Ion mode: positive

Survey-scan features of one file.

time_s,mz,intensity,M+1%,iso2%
996,681.594,2.5e1,-,-
996,713.663,1.9e1,-,-
996,526.417,1.8e1,-,-
997,662.633,7.1e1,-,-
997,574.513,5.9e1,-,-
997,637.634,5.7e1,-,-
997,500.502,2.7e1,-,-
997,470.466,2.6e1,-,-
997,717.676,2.5e1,-,-
997,738.690,2.3e1,-,-
997,450.398,1.7e1,-,-
998,588.533,7.0e1,-,-
998,692.688,6.8e1,-,-
998,514.520,4.1e1,-,-
998,668.607,3.9e1,-,-
998,355.282,3.4e1,-,-
998,555.563,2.9e1,-,-
998,499.475,1.9e1,-,-
998,490.424,1.5e1,-,-
998,623.605,6.8e1,-,-
998,644.605,6.7e1,-,-
998,619.579,6.6e1,-,-
998,682.627,4.8e1,-,-
998,353.295,3.9e1,-,-
998,443.327,3.8e1,-,-
998,559.491,3.8e1,-,-
998,701.647,3.6e1,-,-
998,509.469,2.8e1,-,-
998,355.271,2.4e1,-,-
998,421.326,2.1e1,-,-
998,170.095,1.8e1,-,-
999,656.598,6.2e1,-,-
999,669.596,3.9e1,-,-
999,634.858,3.6e1,-,-
999,641.564,3.5e1,-,-
999,507.466,3.0e1,-,-
999,579.543,6.5e1,-,-
999,651.642,4.8e1,-,-
999,485.370,4.7e1,-,-
999,687.628,3.8e1,-,-
999,685.630,3.8e1,-,-
999,611.184,3.0e1,-,-
999,545.463,2.0e1,-,-
999,771.703,1.6e1,-,-
1000,575.521,4.6e1,-,-
1000,498.899,4.2e1,-,-
1000,146.982,4.1e1,-,-
1000,732.707,3.1e1,-,-
1000,726.674,2.7e1,-,-
1000,486.488,2.1e1,-,-
1000,786.756,1.6e1,-,-
1000,612.171,1.5e1,-,-
1000,553.539,6.0e1,-,-
1000,601.533,4.5e1,-,-
1000,706.700,4.1e1,-,-
1000,521.480,2.9e1,-,-
1000,653.674,2.5e1,-,-
1000,147.932,2.0e1,-,-
1001,633.602,6.4e1,-,-
1001,512.505,5.8e1,-,-
1001,704.668,5.6e1,51,-
1001,628.562,5.0e1,-,-
1001,611.606,4.0e1,-,-
1001,129.985,3.4e1,-,-
1001,338.336,3.2e1,-,-
1001,589.533,6.1e1,-,-
1001,670.617,5.2e1,-,-
1001,560.499,5.1e1,-,-
1001,506.459,3.5e1,-,-
1001,484.472,3.4e1,-,-
1001,697.590,2.7e1,-,-
1002,716.694,4.4e1,-,-
1002,490.419,1.9e1,-,-
1002,752.688,1.7e1,-,-
1002,661.623,5.9e1,-,-
1002,567.564,5.5e1,-,-
1002,586.518,5.0e1,-,-
1002,401.929,2.9e1,-,-
1002,485.354,2.6e1,-,-
1002,530.817,2.0e1,-,-
1002,721.737,2.0e1,-,-
1002,870.755,1.7e1,-,-
1003,510.496,6.2e1,54,-
1003,551.519,5.3e1,-,-
1003,520.472,4.5e1,-,-
1003,304.971,1.9e1,-,-
1003,592.790,1.6e1,-,-
1003,595.581,7.2e1,-,-
1003,597.593,5.1e1,-,-
1003,615.549,4.5e1,-,-
1003,698.639,3.5e1,-,-
1003,102.083,3.1e1,-,-
1003,663.450,2.3e1,-,-
1003,466.422,2.1e1,-,-
1003,467.433,1.3e1,-,-
1004,658.614,6.8e1,-,-
1004,529.385,2.6e1,-,-
1004,691.688,2.4e1,-,-
1004,492.443,2.2e1,-,-
1004,171.144,1.4e1,-,-
1004,619.580,6.8e1,-,-
1004,523.485,4.7e1,-,-
1004,525.507,4.1e1,-,-
1004,738.680,2.6e1,-,-
1004,341.259,2.5e1,-,-
1004,197.970,1.8e1,-,-
1005,546.486,5.0e1,-,-
1005,566.877,4.3e1,-,-
1005,506.456,3.5e1,-,-
1005,399.303,3.3e1,-,-
1005,681.592,2.2e1,-,-
1005,543.436,2.1e1,-,-
1005,563.521,6.1e1,-,-
1005,702.663,4.3e1,-,-
1005,702.852,3.7e1,-,-
1005,530.450,2.3e1,-,-
1005,170.095,1.6e1,-,-
1006,522.492,6.6e1,-,-
1006,614.549,6.2e1,-,-
1006,670.606,5.2e1,-,-
1006,520.482,5.2e1,-,-
1006,685.609,4.9e1,-,-
1006,570.585,4.7e1,-,-
1006,671.610,4.5e1,-,-
1006,443.329,4.1e1,-,-
1006,498.486,3.8e1,-,-
1006,669.583,3.5e1,-,-
1006,111.017,2.6e1,-,-
1006,427.285,2.5e1,-,-
1006,313.229,2.2e1,-,-
1006,838.834,2.1e1,-,-
1006,456.446,1.7e1,-,-
1006,536.501,7.0e1,-,-
1006,652.657,6.6e1,-,-
1006,577.536,6.0e1,-,-
1006,615.542,5.4e1,-,-
1006,539.525,5.2e1,-,-
1006,597.595,4.5e1,-,-
1006,495.463,2.4e1,-,-
1006,519.461,2.3e1,-,-
1007,651.632,5.6e1,-,-
1007,708.695,5.2e1,-,-
1007,542.544,4.3e1,-,-
1007,598.604,3.8e1,-,-
1007,734.723,3.6e1,-,-
1007,530.823,2.6e1,-,-
1007,838.803,2.5e1,-,-
1007,407.330,2.5e1,-,-
1007,493.448,2.3e1,-,-
1007,147.930,2.0e1,-,-
1007,906.797,1.5e1,-,-
1007,649.615,6.0e1,-,-
1007,494.457,3.2e1,-,-
1007,744.713,3.1e1,-,-
1007,500.504,2.4e1,-,-
1007,102.126,1.8e1,-,-
1007,449.368,1.7e1,-,-
1007,763.481,1.3e1,-,-
1008,609.595,7.0e1,-,-
1008,666.647,6.9e1,-,-
1008,567.557,6.3e1,-,-
1008,637.624,6.2e1,-,-
1008,591.543,6.0e1,-,-
1008,526.514,5.8e1,-,-
1008,665.656,5.4e1,-,-
1008,601.526,5.0e1,-,-
1008,611.603,4.4e1,-,-
1008,532.479,3.7e1,-,-
1008,627.541,3.6e1,-,-
1008,742.693,2.9e1,-,-
1008,527.525,2.9e1,-,-
1008,504.436,2.8e1,-,-
1008,480.445,2.6e1,-,-
1008,479.424,1.3e1,-,-
1008,647.610,6.7e1,-,-
1008,546.496,4.7e1,-,-
1008,720.707,4.6e1,-,-
1008,498.889,4.2e1,-,-
1008,541.548,3.6e1,-,-
1009,692.687,6.1e1,-,-
1009,656.589,5.8e1,-,-
1009,569.570,4.3e1,-,-
1009,696.621,3.9e1,-,-
1009,728.676,3.9e1,-,-
1009,712.647,2.9e1,-,-
1009,444.337,1.5e1,-,-
1009,600.537,5.7e1,-,-
1009,643.587,4.5e1,-,-
1009,547.487,4.4e1,-,-
1009,718.696,4.3e1,-,-
1009,689.648,4.2e1,-,-
1010,674.633,7.4e1,-,-
1010,391.278,5.5e1,-,-
1010,511.486,3.6e1,-,-
1010,468.438,2.6e1,-,-
1010,357.253,1.7e1,-,-
1010,498.493,3.9e1,-,-
1010,558.495,3.6e1,-,-
1010,584.491,3.0e1,-,-
1010,626.524,2.8e1,-,-
1011,555.563,3.2e1,-,-
1011,731.690,2.4e1,-,-
1011,758.738,2.2e1,-,-
1011,491.416,1.9e1,-,-
1011,691.670,3.8e1,-,-
1011,542.556,3.6e1,-,-
1011,751.692,1.8e1,-,-
1012,678.667,7.4e1,-,-
1012,560.507,6.3e1,-,-
1012,561.500,4.8e1,-,-
1012,613.520,4.6e1,-,-
1012,535.487,4.4e1,-,-
1012,537.166,4.1e1,111,-
1012,482.458,3.5e1,-,-
1012,484.471,3.1e1,-,-
1012,528.549,2.7e1,-,-
1012,543.453,2.5e1,-,-
1012,597.482,2.3e1,-,-
1012,392.296,2.1e1,-,-
1012,536.158,6.8e1,-,-
1012,692.678,6.6e1,-,-
1012,362.920,5.9e1,-,-
1012,508.475,5.3e1,-,-
1012,665.646,4.9e1,-,-
1012,399.300,4.4e1,-,-
1012,494.465,3.6e1,-,-
1012,634.864,3.3e1,-,-
1012,507.448,3.1e1,-,-
1012,717.681,2.9e1,-,-
1012,605.892,2.5e1,-,-
1012,652.538,2.2e1,-,-
1012,136.018,1.5e1,-,-
1013,551.513,5.3e1,-,-
1013,706.686,4.8e1,-,-
1013,625.624,4.5e1,-,-
1013,549.508,4.4e1,-,-
1013,570.465,3.0e1,-,-
1013,401.929,2.8e1,-,-
1013,603.548,6.3e1,-,-
1013,532.469,4.7e1,-,-
1013,700.651,4.3e1,-,-
1013,726.685,3.4e1,-,-
1013,721.579,2.7e1,-,-
1013,170.091,2.1e1,-,-
1013,530.836,1.8e1,-,-
1013,327.246,1.4e1,-,-
1014,652.655,7.3e1,-,-
1014,676.661,7.0e1,-,-
1014,647.620,6.8e1,-,-
1014,685.435,3.7e1,-,-
1014,809.821,1.8e1,-,-
1014,464.414,1.6e1,-,-
1014,579.550,7.0e1,-,-
1014,556.571,4.5e1,-,-
1014,756.715,2.7e1,-,-
1014,519.461,2.7e1,-,-
1014,625.516,2.3e1,-,-
1014,464.406,2.0e1,-,-
1014,571.609,1.3e1,-,-
1015,688.646,6.5e1,-,-
1015,663.639,6.0e1,-,-
1015,615.547,5.5e1,-,-
1015,715.657,3.1e1,-,-
1015,591.551,7.2e1,-,-
1015,686.636,5.9e1,-,-
1015,469.912,3.2e1,-,-
1015,612.515,2.7e1,-,-
1015,782.710,1.8e1,-,-
1016,526.527,6.3e1,-,-
1016,391.282,4.5e1,-,-
1016,696.629,3.9e1,-,-
1016,186.145,2.2e1,-,-
1016,525.498,4.3e1,-,-
1016,518.465,3.8e1,-,-
1016,733.670,2.6e1,-,-
1016,102.088,2.6e1,-,-
1016,468.444,2.4e1,-,-
1016,355.276,2.4e1,-,-
1016,143.065,1.9e1,-,-
1017,605.557,7.0e1,-,-
1017,692.691,6.2e1,-,-
1017,157.081,5.4e1,-,-
1017,598.603,5.0e1,-,-
1017,498.484,4.2e1,-,-
1017,720.724,2.9e1,-,-
1017,326.874,2.8e1,-,-
1017,401.936,2.6e1,-,-
1017,735.658,1.8e1,-,-
1017,557.559,1.5e1,-,-
1017,672.630,6.9e1,-,-
1017,589.534,5.8e1,-,-
1017,560.510,5.8e1,-,-
1017,575.511,5.2e1,-,-
1017,643.571,5.1e1,-,-
1017,700.654,4.8e1,-,-
1017,532.476,4.5e1,-,-
1017,129.985,4.4e1,-,-
1017,627.556,3.8e1,-,-
1017,689.664,3.8e1,-,-
1017,521.469,3.4e1,-,-
1017,514.518,3.2e1,-,-
1017,111.019,1.9e1,-,-
1018,690.677,6.8e1,56,-
1018,680.691,5.3e1,-,-
1018,671.601,5.1e1,-,-
1018,600.533,5.0e1,-,-
1018,391.268,3.1e1,-,-
1018,500.493,2.9e1,-,-
1018,566.875,5.7e1,-,-
1018,487.358,4.3e1,-,-
1018,523.502,3.2e1,-,-
1018,626.536,2.9e1,-,-
1018,457.329,1.6e1,-,-
1018,555.444,1.4e1,-,-
1018,473.355,1.4e1,-,-
1019,647.611,6.6e1,-,-
1019,528.526,2.7e1,-,-
1019,575.381,1.8e1,-,-
1019,728.684,5.1e1,-,-
1019,129.988,4.1e1,-,-
1019,530.453,2.5e1,-,-
1019,489.397,2.1e1,-,-
1020,684.620,4.7e1,-,-
1020,469.921,3.1e1,-,-
1020,770.836,3.1e1,-,-
1020,726.662,2.6e1,-,-
1020,197.970,1.4e1,-,-
1020,322.318,7.0e1,-,-
1020,698.644,6.3e1,-,-
1020,706.697,5.5e1,-,-
1020,575.397,2.8e1,-,-
1021,496.476,5.4e1,-,-
1021,685.429,4.7e1,-,-
1021,284.182,3.8e1,-,-
1021,229.188,2.9e1,-,-
1021,449.374,1.2e1,-,-
1021,581.568,7.3e1,-,-
1021,589.533,6.1e1,-,-
1021,613.539,3.3e1,-,-
1021,626.634,3.3e1,-,-
1022,447.895,1.7e1,-,-
1022,505.435,2.6e1,-,-
1022,103.958,2.4e1,-,-
1022,743.714,2.2e1,-,-
1022,598.820,1.5e1,-,-
1023,717.689,3.9e1,-,-
1023,519.464,3.8e1,-,-
1023,471.325,3.1e1,-,-
1023,369.292,1.8e1,-,-
1023,645.591,7.4e1,-,-
1023,680.692,6.3e1,-,-
1023,700.654,6.2e1,-,-
1023,549.503,5.5e1,-,-
1023,701.660,4.7e1,-,-
1023,507.460,3.8e1,-,-
1023,545.474,3.4e1,-,-
1023,355.270,3.3e1,-,-
1023,516.444,2.4e1,-,-
1023,938.739,2.1e1,-,-
1024,498.491,5.3e1,-,-
1024,497.480,2.5e1,-,-
1024,558.492,5.7e1,-,-
1024,506.454,5.4e1,-,-
1024,569.579,5.4e1,-,-
1024,570.579,5.3e1,-,-
1024,639.650,4.2e1,-,-
1024,514.519,3.8e1,-,-
1024,186.146,2.3e1,-,-
1024,438.381,2.2e1,-,-
1024,464.404,2.0e1,-,-
1025,577.543,7.3e1,-,-
1025,443.322,5.6e1,-,-
1025,679.680,5.1e1,-,-
1025,705.690,4.8e1,-,-
1025,715.677,3.9e1,-,-
1025,341.257,2.4e1,-,-
1025,702.675,7.2e1,-,-
1025,487.353,5.9e1,-,-
1025,707.661,5.5e1,-,-
1025,685.628,5.1e1,-,-
1025,482.459,4.9e1,-,-
1025,559.480,4.4e1,-,-
1025,571.475,4.2e1,-,-
1025,484.470,4.1e1,-,-
1025,486.494,3.1e1,-,-
1025,304.971,2.0e1,-,-
1026,671.613,6.0e1,-,-
1026,718.696,5.8e1,-,-
1026,683.607,5.1e1,-,-
1026,770.823,4.7e1,-,-
1026,699.622,4.4e1,-,-
1026,696.621,4.0e1,-,-
1026,414.264,3.4e1,-,-
1026,157.082,3.3e1,-,-
1026,768.698,2.4e1,-,-
1026,546.488,6.3e1,-,-
1026,694.693,6.1e1,-,-
1026,685.614,4.8e1,-,-
1026,838.815,4.5e1,-,-
1026,492.438,4.3e1,-,-
